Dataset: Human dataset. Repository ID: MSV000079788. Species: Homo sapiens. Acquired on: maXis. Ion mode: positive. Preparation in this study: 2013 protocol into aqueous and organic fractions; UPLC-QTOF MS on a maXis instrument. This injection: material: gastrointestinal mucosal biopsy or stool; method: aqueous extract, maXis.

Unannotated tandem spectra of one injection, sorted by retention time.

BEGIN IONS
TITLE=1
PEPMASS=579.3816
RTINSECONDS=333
102.072 52
110.078 9
120.087 15
124.085 30
129.105 14
129.131 7
133.093 100
134.093 9
136.083 15
138.079 8
146.101 16
147.086 8
155.105 55
159.115 8
166.092 8
167.125 8
169.107 8
173.135 9
175.126 10
177.122 45
199.133 8
201.136 20
209.143 9
223.166 11
279.184 8
280.188 12
290.163 7
321.196 10
357.144 8
392.249 11
428.807 8
483.791 9
486.216 8
508.227 8
510.306 7
541.267 8
END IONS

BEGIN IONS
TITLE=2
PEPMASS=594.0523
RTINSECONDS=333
102.072 48
110.078 5
111.078 6
113.066 4
117.097 4
120.083 5
124.087 26
129.108 4
131.074 3
133.093 100
134.095 8
136.084 3
146.101 21
155.107 17
156.110 3
159.107 3
166.099 4
168.113 4
175.106 4
177.121 49
178.125 4
199.136 6
221.149 8
END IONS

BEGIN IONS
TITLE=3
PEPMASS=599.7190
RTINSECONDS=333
102.072 23
111.078 4
113.063 4
117.098 4
120.086 7
124.087 29
129.109 9
131.079 6
133.092 100
134.095 7
136.081 5
144.084 28
146.102 31
155.107 10
166.099 13
168.116 10
175.104 5
177.121 67
178.125 6
188.113 7
190.131 5
199.134 10
221.151 12
223.166 4
265.179 7
287.163 3
309.210 4
331.191 3
349.199 5
393.231 4
437.260 8
481.286 6
525.310 3
569.340 4
END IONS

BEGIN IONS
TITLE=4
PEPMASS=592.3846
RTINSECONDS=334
102.073 46
111.079 7
113.062 5
117.097 6
120.085 4
124.087 29
129.110 4
131.076 6
133.093 100
134.098 4
144.084 4
146.101 24
155.107 21
156.111 3
159.108 4
168.116 6
175.103 5
177.121 45
178.124 8
199.133 7
203.110 3
217.091 3
221.150 6
223.168 3
265.180 3
END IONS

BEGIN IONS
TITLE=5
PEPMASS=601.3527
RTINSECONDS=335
102.067 47
103.057 17
110.070 19
120.079 52
129.100 55
133.086 100
144.077 45
149.063 20
155.099 18
158.964 16
166.059 21
169.128 23
174.082 18
175.113 19
177.110 77
184.109 23
189.071 16
193.100 16
195.075 19
207.113 20
221.136 19
228.133 20
242.149 17
244.126 17
244.162 23
249.098 18
287.143 21
305.151 18
312.151 18
359.164 19
368.194 16
372.166 16
383.204 19
393.205 33
529.257 16
570.313 16
END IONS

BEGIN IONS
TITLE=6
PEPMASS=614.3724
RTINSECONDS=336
102.066 44
110.070 24
124.079 31
129.100 48
133.085 100
136.075 20
144.075 36
146.092 33
159.082 21
166.088 39
168.107 15
171.110 29
173.126 15
175.094 19
177.109 53
178.119 18
187.086 18
209.109 18
213.087 16
217.126 17
221.140 36
240.136 21
245.069 15
245.127 18
254.145 21
298.137 19
324.155 15
328.152 19
340.151 18
345.152 21
393.205 20
405.180 16
430.159 15
481.256 22
487.248 16
569.300 15
END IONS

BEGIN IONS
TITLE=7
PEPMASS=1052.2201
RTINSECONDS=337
120.078 49
129.101 100
136.074 30
169.130 15
171.112 15
173.090 12
181.096 19
183.111 13
185.090 13
199.068 16
201.086 13
201.121 15
209.139 18
211.144 13
217.077 14
219.115 12
226.114 13
231.117 15
243.134 14
259.104 14
276.167 13
299.173 14
312.147 13
394.212 15
400.162 15
405.219 28
433.217 16
646.346 13
654.361 17
742.366 15
804.439 15
831.400 13
866.506 12
1020.009 12
1049.679 14
1052.228 88
END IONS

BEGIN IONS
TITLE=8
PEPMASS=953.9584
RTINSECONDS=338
120.085 11
129.106 34
147.117 22
171.082 14
173.096 10
189.091 48
201.092 27
201.129 17
217.088 100
270.116 18
278.161 23
288.127 66
298.111 11
316.121 40
367.132 10
385.145 15
387.166 16
389.178 15
417.172 27
441.229 12
474.197 12
498.249 42
514.191 15
532.201 21
585.231 11
603.243 27
626.312 26
627.312 12
672.261 16
690.275 15
714.307 12
757.355 26
785.350 18
904.431 16
916.447 14
953.958 14
END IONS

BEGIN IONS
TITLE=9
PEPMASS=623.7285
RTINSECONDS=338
478.003 5
540.020 11
558.032 4
622.047 100
END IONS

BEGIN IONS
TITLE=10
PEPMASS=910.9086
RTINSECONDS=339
102.053 16
129.100 17
136.073 16
172.057 29
185.125 13
215.135 9
241.077 9
250.120 13
256.159 13
259.088 51
260.090 8
284.119 8
301.098 65
302.099 11
355.227 8
430.138 100
431.141 27
432.142 9
438.177 11
515.223 9
525.203 7
543.220 66
544.225 14
582.227 12
614.256 64
615.259 15
616.262 7
685.292 42
686.295 13
696.271 11
798.376 15
799.375 7
811.294 27
812.301 9
897.443 7
898.444 8
END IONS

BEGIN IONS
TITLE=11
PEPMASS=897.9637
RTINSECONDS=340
101.068 22
120.078 38
129.100 25
130.048 14
147.073 45
173.124 39
186.122 12
187.102 13
201.120 24
213.156 15
219.146 97
225.120 14
229.120 14
242.145 18
244.089 12
247.139 100
248.143 17
257.121 12
260.154 33
329.177 20
357.133 13
360.223 18
388.217 16
428.169 17
524.208 15
647.274 24
647.775 19
689.823 16
690.315 13
703.811 25
704.313 16
704.815 14
770.948 14
869.480 16
877.995 20
878.496 22
END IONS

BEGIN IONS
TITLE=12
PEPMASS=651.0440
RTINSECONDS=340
102.066 45
110.068 26
120.079 33
124.078 32
129.100 32
133.083 100
134.087 9
136.072 23
144.072 12
146.092 19
155.095 20
158.089 10
169.092 18
171.108 12
175.113 13
177.109 58
178.113 14
181.096 12
183.146 11
188.101 10
190.114 10
215.097 14
221.133 20
232.133 10
243.125 10
270.143 11
280.160 13
298.167 14
311.164 10
412.207 9
425.242 10
442.273 19
443.270 10
493.272 11
511.273 12
628.333 19
END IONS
